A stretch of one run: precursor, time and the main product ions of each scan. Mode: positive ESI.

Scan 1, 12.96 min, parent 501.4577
|Ion m/z|intensity|
|:---|:---|
|95.0820|0.07|
|109.1013|0.17|
|137.1319|0.09|
|151.1493|0.09|
|163.1454|0.08|
|165.0954|0.11|
|191.1817|0.18|
|195.1766|0.24|
|203.1811|0.22|
|205.1975|0.10|
|207.1789|0.07|
|217.1922|0.07|
|219.2101|0.07|
|233.1906|0.07|
|241.1057|0.09|
|407.3628|0.52|
|423.3393|0.07|
|424.3546|0.10|
|425.3762|1.00|
|426.3799|0.35|
|439.4068|0.08|
|440.3904|0.10|
|441.3692|0.07|
|443.3872|0.36|
|444.3898|0.07|
|485.4085|0.29|
|486.4185|0.12|
|499.4453|0.07|

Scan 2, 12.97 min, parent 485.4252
|Ion m/z|intensity|
|:---|:---|
|95.0841|0.04|
|109.1028|0.05|
|163.1472|0.06|
|177.1655|0.24|
|189.1629|0.09|
|191.1802|0.16|
|192.1850|0.03|
|195.1781|0.09|
|203.1772|0.14|
|204.1861|0.03|
|205.1968|0.03|
|207.1755|0.05|
|217.1963|0.06|
|219.2106|0.05|
|221.1902|0.05|
|231.2125|0.04|
|245.2292|0.04|
|257.2295|0.04|
|299.2701|0.06|
|407.3677|0.55|
|408.3691|0.18|
|409.3826|0.09|
|425.3778|1.00|
|426.3805|0.36|
|443.3918|0.16|
|444.3918|0.05|

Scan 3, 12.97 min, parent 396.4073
|Ion m/z|intensity|
|:---|:---|
|83.0858|0.05|
|139.1631|0.03|
|303.3016|0.09|
|321.3130|0.13|
|337.2708|0.20|
|338.2690|0.05|
|338.3418|1.00|
|339.3436|0.20|
|379.2531|0.07|
|380.2506|0.05|

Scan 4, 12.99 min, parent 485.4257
|Ion m/z|intensity|
|:---|:---|
|95.0855|0.04|
|99.0789|0.06|
|109.1017|0.10|
|137.1338|0.05|
|177.1646|0.35|
|189.1643|0.16|
|190.1703|0.06|
|191.1806|0.15|
|195.1739|0.14|
|203.1813|0.20|
|204.1837|0.05|
|205.1933|0.04|
|207.1773|0.05|
|217.1982|0.08|
|218.1979|0.04|
|219.2100|0.05|
|231.2107|0.08|
|257.2289|0.06|
|299.2740|0.05|
|407.3675|0.74|
|408.3717|0.21|
|409.3825|0.19|
|410.3880|0.05|
|425.3802|1.00|
|426.3842|0.37|
|426.4286|0.06|
|427.3842|0.11|
|443.3888|0.28|

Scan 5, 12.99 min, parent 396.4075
|Ion m/z|intensity|
|:---|:---|
|97.0988|0.03|
|109.0998|0.07|
|123.1165|0.03|
|170.1537|0.04|
|195.1178|0.07|
|268.2618|0.04|
|296.2962|0.06|
|321.3176|0.14|
|337.2720|0.88|
|338.2755|0.07|
|338.3432|1.00|
|338.4000|0.06|
|339.3414|0.14|
|379.3074|0.08|
|380.2580|0.03|

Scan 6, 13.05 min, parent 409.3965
|Ion m/z|intensity|
|:---|:---|
|81.0695|0.08|
|95.0853|0.33|
|107.0481|0.15|
|109.1003|0.37|
|121.1004|0.13|
|123.1167|0.26|
|135.1165|0.15|
|137.1324|0.74|
|149.0603|0.34|
|149.1324|0.34|
|151.1492|0.09|
|163.1480|0.32|
|167.0707|1.00|
|168.0731|0.13|
|177.1639|0.14|
|179.1789|0.08|
|189.1636|0.11|
|191.1803|0.45|
|203.1806|0.18|
|205.1961|0.27|
|217.1968|0.14|
|219.2113|0.66|
|220.2146|0.11|
|231.2116|0.12|
|257.2273|0.11|
|259.2427|0.21|
|271.2428|0.13|
|335.2583|0.23|

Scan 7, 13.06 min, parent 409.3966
|Ion m/z|intensity|
|:---|:---|
|95.0845|0.43|
|107.0485|0.13|
|109.1005|0.48|
|121.1006|0.15|
|123.1169|0.37|
|135.1166|0.21|
|137.1324|0.97|
|138.1358|0.13|
|149.0598|0.37|
|149.1331|0.41|
|151.1477|0.14|
|163.1476|0.42|
|167.0705|1.00|
|177.1642|0.20|
|189.1633|0.13|
|191.1792|0.53|
|193.1954|0.13|
|203.1807|0.21|
|205.1965|0.36|
|217.1947|0.19|
|219.2115|0.80|
|220.2138|0.14|
|223.1323|0.13|
|231.2115|0.14|
|257.2279|0.12|
|259.2443|0.19|
|271.2412|0.12|
|335.2592|0.26|

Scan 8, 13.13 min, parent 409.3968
|Ion m/z|intensity|
|:---|:---|
|81.0694|0.16|
|95.0844|0.60|
|109.1004|0.63|
|121.1007|0.16|
|123.1161|0.42|
|135.1164|0.24|
|137.1324|1.00|
|147.1158|0.13|
|149.1319|0.55|
|151.1479|0.14|
|163.1477|0.56|
|175.1507|0.14|
|177.1638|0.21|
|179.1796|0.16|
|189.1628|0.15|
|191.1790|0.68|
|193.1947|0.13|
|203.1798|0.23|
|205.1959|0.42|
|217.1954|0.26|
|219.2102|0.93|
|220.2146|0.15|
|229.1955|0.16|
|231.2109|0.16|
|257.2257|0.14|
|259.2430|0.31|
|271.2415|0.17|
|285.2592|0.12|

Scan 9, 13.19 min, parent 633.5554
|Ion m/z|intensity|
|:---|:---|
|83.0211|0.05|
|88.0728|0.04|
|95.0836|0.05|
|95.0977|0.05|
|109.1004|0.11|
|121.1011|0.10|
|123.1149|0.07|
|135.1137|0.03|
|137.1322|0.14|
|149.1305|0.08|
|163.1486|0.10|
|167.1076|0.07|
|177.1620|0.07|
|191.1805|0.15|
|203.1797|0.06|
|205.1955|0.04|
|219.2118|0.08|
|229.1925|0.05|
|231.2155|0.07|
|231.2383|0.03|
|257.2259|0.04|
|259.2423|0.11|
|335.1900|0.03|
|409.3818|1.00|
|410.3838|0.17|
|572.4581|0.06|
|589.4583|0.03|
|590.4679|0.04|

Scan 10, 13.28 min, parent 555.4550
|Ion m/z|intensity|
|:---|:---|
|208.1345|0.03|
|234.1139|0.04|
|236.1284|0.19|
|252.1211|0.04|
|254.1398|1.00|
|255.1420|0.16|
|366.2630|0.09|

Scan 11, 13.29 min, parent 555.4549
|Ion m/z|intensity|
|:---|:---|
|208.1345|0.03|
|236.1285|0.22|
|252.1247|0.03|
|254.1398|1.00|
|255.1431|0.18|
|366.2629|0.09|

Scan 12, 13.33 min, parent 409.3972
|Ion m/z|intensity|
|:---|:---|
|81.0699|0.13|
|95.0853|0.57|
|109.1009|0.57|
|121.1011|0.21|
|123.1162|0.42|
|135.1162|0.35|
|137.1325|0.88|
|138.1357|0.09|
|149.0239|0.21|
|149.1324|0.53|
|163.1483|0.54|
|177.1636|0.24|
|179.1793|0.11|
|189.1622|0.13|
|191.1806|0.63|
|193.1956|0.10|
|203.1800|0.19|
|205.1945|0.37|
|217.1970|0.19|
|219.2109|1.00|
|220.2137|0.16|
|229.1952|0.11|
|231.2102|0.16|
|245.2276|0.09|
|257.2241|0.10|
|259.2428|0.24|
|271.2425|0.18|
|285.2587|0.09|

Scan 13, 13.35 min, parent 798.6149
|Ion m/z|intensity|
|:---|:---|
|71.0850|0.03|
|113.1323|0.26|
|149.0241|1.00|
|150.0269|0.09|
|167.0346|0.42|
|168.0380|0.04|
|261.1492|0.13|
|279.1597|0.31|
|280.1624|0.06|
|391.2852|0.91|
|392.2877|0.25|

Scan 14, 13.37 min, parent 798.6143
|Ion m/z|intensity|
|:---|:---|
|113.1325|0.22|
|149.0241|0.84|
|150.0274|0.08|
|167.0347|0.34|
|168.0377|0.03|
|261.1492|0.12|
|279.1601|0.28|
|280.1632|0.05|
|391.2859|1.00|
|392.2883|0.23|

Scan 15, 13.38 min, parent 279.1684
|Ion m/z|intensity|
|:---|:---|
|149.0238|1.00|
|150.0276|0.11|
|167.0340|0.11|

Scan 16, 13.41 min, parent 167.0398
|Ion m/z|intensity|
|:---|:---|
|81.0709|0.04|
|107.0458|0.09|
|111.0422|0.04|
|121.1028|0.08|
|124.0879|0.11|
|125.0889|0.05|
|149.0239|1.00|
|150.0282|0.07|

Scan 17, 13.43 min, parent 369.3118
|Ion m/z|intensity|
|:---|:---|
|99.0441|0.19|
|127.0389|1.00|
|128.0423|0.06|
|145.0487|0.26|
|257.1746|0.04|

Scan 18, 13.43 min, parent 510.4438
|Ion m/z|intensity|
|:---|:---|
|71.0975|0.07|
|99.0426|0.06|
|111.1155|0.06|
|113.0983|0.06|
|128.1537|0.07|
|131.0686|0.05|
|164.1071|0.05|
|164.9230|0.06|
|167.1001|0.06|
|168.0445|0.06|
|189.1638|0.06|
|191.1759|0.07|
|210.1155|0.09|
|228.1174|0.06|
|229.2446|0.06|
|255.2308|0.06|
|279.1264|0.07|
|293.2086|0.06|
|294.9301|0.05|
|436.3155|0.05|
|477.4707|0.09|
|489.9344|0.05|
|490.4086|0.07|
|491.4171|0.22|
|492.4173|0.19|
|495.3952|0.08|
|507.6882|0.06|
|508.5409|1.00|

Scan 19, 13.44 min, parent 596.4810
|Ion m/z|intensity|
|:---|:---|
|99.1118|0.17|
|123.0829|0.13|
|123.1182|0.14|
|123.1424|0.14|
|133.0845|0.24|
|153.1696|0.14|
|167.0358|0.14|
|187.1242|0.21|
|189.0904|0.58|
|191.0302|0.15|
|202.9225|0.16|
|233.1832|0.14|
|237.0790|0.16|
|238.1019|0.27|
|254.1280|0.28|
|256.1138|0.59|
|258.8094|0.14|
|263.1995|0.14|
|331.3618|0.15|
|361.2375|0.14|
|368.2402|1.00|
|391.2783|0.27|
|409.3795|0.22|
|413.2701|0.68|
|423.2970|0.14|
|451.3538|0.17|
|527.1810|0.14|
|564.7569|0.13|

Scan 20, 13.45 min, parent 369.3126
|Ion m/z|intensity|
|:---|:---|
|71.0854|0.03|
|99.0432|0.19|
|127.0388|1.00|
|128.0419|0.07|
|145.0493|0.29|
|257.1753|0.06|

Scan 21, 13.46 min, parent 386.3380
|Ion m/z|intensity|
|:---|:---|
|71.0851|0.03|
|99.0435|0.13|
|113.1319|0.06|
|127.0390|1.00|
|128.0420|0.07|
|145.0498|0.45|
|146.0527|0.03|
|239.1655|0.04|
|257.1745|0.15|
|369.2988|0.08|

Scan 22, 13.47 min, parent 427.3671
|Ion m/z|intensity|
|:---|:---|
|85.0659|0.14|
|109.0996|0.23|
|119.0864|0.06|
|133.0976|0.09|
|135.1136|0.08|
|147.1171|0.07|
|149.1318|0.24|
|155.1361|0.07|
|165.1629|0.06|
|177.1644|0.08|
|180.8925|0.07|
|189.1696|0.07|
|191.1811|0.09|
|193.1988|0.08|
|204.1819|0.09|
|207.1747|0.10|
|215.1788|0.07|
|217.2022|0.08|
|219.2028|0.08|
|233.2061|0.07|
|313.2892|0.06|
|324.3265|0.11|
|391.3560|1.00|
|392.3600|0.23|
|409.2836|0.06|
|409.3561|0.08|
|411.3682|0.06|
|425.3797|0.26|

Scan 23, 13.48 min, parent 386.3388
|Ion m/z|intensity|
|:---|:---|
|99.0435|0.12|
|113.1321|0.06|
|127.0389|1.00|
|128.0427|0.08|
|145.0498|0.44|
|146.0520|0.04|
|239.1654|0.03|
|257.1747|0.16|
|369.2992|0.08|

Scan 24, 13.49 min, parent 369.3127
|Ion m/z|intensity|
|:---|:---|
|99.0433|0.18|
|127.0390|1.00|
|128.0419|0.08|
|145.0495|0.29|
|257.1746|0.04|

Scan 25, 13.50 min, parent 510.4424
|Ion m/z|intensity|
|:---|:---|
|80.9461|0.04|
|85.0753|0.05|
|138.9955|0.04|
|149.1297|0.03|
|166.0941|0.03|
|169.8764|0.04|
|203.7699|0.04|
|209.1598|0.04|
|210.1166|0.07|
|216.1370|0.04|
|219.1841|0.04|
|225.0352|0.03|
|228.1369|0.09|
|231.9794|0.03|
|239.1091|0.04|
|268.1892|0.03|
|279.1527|0.04|
|322.2305|0.03|
|345.0813|0.03|
|357.3411|0.04|
|393.0718|0.04|
|430.7399|0.04|
|452.3743|0.08|
|477.3742|0.04|
|491.4224|0.16|
|492.3986|0.04|
|492.4343|0.12|
|508.5412|1.00|

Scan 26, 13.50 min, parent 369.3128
|Ion m/z|intensity|
|:---|:---|
|99.0434|0.15|
|127.0389|1.00|
|128.0415|0.08|
|145.0490|0.28|
|257.1734|0.06|

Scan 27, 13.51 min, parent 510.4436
|Ion m/z|intensity|
|:---|:---|
|110.9855|0.04|
|128.1468|0.05|
|133.0903|0.04|
|149.0909|0.04|
|157.8447|0.03|
|181.0663|0.04|
|210.1384|0.03|
|211.1164|0.03|
|222.8724|0.03|
|228.1213|0.08|
|245.9133|0.04|
|253.1069|0.03|
|263.1735|0.04|
|291.1662|0.03|
|299.2945|0.05|
|391.3160|0.04|
|447.8002|0.04|
|468.3958|0.06|
|491.4075|0.07|
|492.4221|0.04|
|508.3149|0.04|
|508.5439|1.00|
|508.6108|0.03|
|508.9264|0.05|

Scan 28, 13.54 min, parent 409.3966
|Ion m/z|intensity|
|:---|:---|
|81.0688|0.12|
|95.0856|0.45|
|109.1012|0.51|
|121.1013|0.13|
|123.1165|0.33|
|135.1173|0.20|
|137.1319|0.79|
|149.1325|0.51|
|151.1477|0.11|
|163.1479|0.41|
|164.1513|0.08|
|177.1645|0.15|
|179.1810|0.10|
|189.1640|0.14|
|191.1794|0.61|
|192.1836|0.11|
|193.1956|0.10|
|203.1799|0.24|
|205.1956|0.41|
|217.1964|0.15|
|219.2111|1.00|
|220.2139|0.17|
|229.1956|0.08|
|231.2122|0.13|
|257.2258|0.09|
|259.2416|0.21|
|271.2438|0.11|
|285.2574|0.12|

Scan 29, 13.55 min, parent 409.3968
|Ion m/z|intensity|
|:---|:---|
|81.0695|0.10|
|95.0845|0.45|
|109.1003|0.55|
|121.1013|0.13|
|123.1165|0.31|
|135.1163|0.17|
|137.1322|0.69|
|138.1347|0.08|
|149.1321|0.48|
|151.1481|0.08|
|163.1483|0.39|
|177.1645|0.11|
|179.1802|0.10|
|189.1635|0.10|
|191.1792|0.57|
|192.1823|0.10|
|193.1945|0.08|
|203.1797|0.21|
|205.1959|0.38|
|206.1988|0.08|
|215.1791|0.08|
|217.1947|0.20|
|219.2108|1.00|
|220.2141|0.19|
|231.2099|0.13|
|257.2242|0.10|
|259.2439|0.24|
|271.2420|0.12|

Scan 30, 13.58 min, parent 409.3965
|Ion m/z|intensity|
|:---|:---|
|81.0702|0.12|
|95.0848|0.47|
|107.0849|0.09|
|109.1004|0.54|
|121.1000|0.13|
|123.1163|0.39|
|135.1164|0.20|
|137.1323|0.87|
|138.1356|0.08|
|149.1322|0.56|
|163.1480|0.55|
|177.1642|0.15|
|179.1795|0.13|
|189.1651|0.12|
|191.1792|0.76|
|192.1820|0.11|
|193.1946|0.09|
|203.1803|0.23|
|205.1948|0.43|
|217.1954|0.21|
|219.2106|1.00|
|220.2131|0.18|
|229.1927|0.11|
|231.2100|0.19|
|257.2256|0.09|
|259.2410|0.20|
|271.2410|0.14|
|285.2570|0.11|

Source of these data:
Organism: Euphorbia globosa
Acquired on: Maxis II q-TOF
Preparation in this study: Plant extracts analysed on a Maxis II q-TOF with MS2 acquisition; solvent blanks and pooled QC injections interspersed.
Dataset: Various plant parts
Keywords: Euphorbia, LC-MS
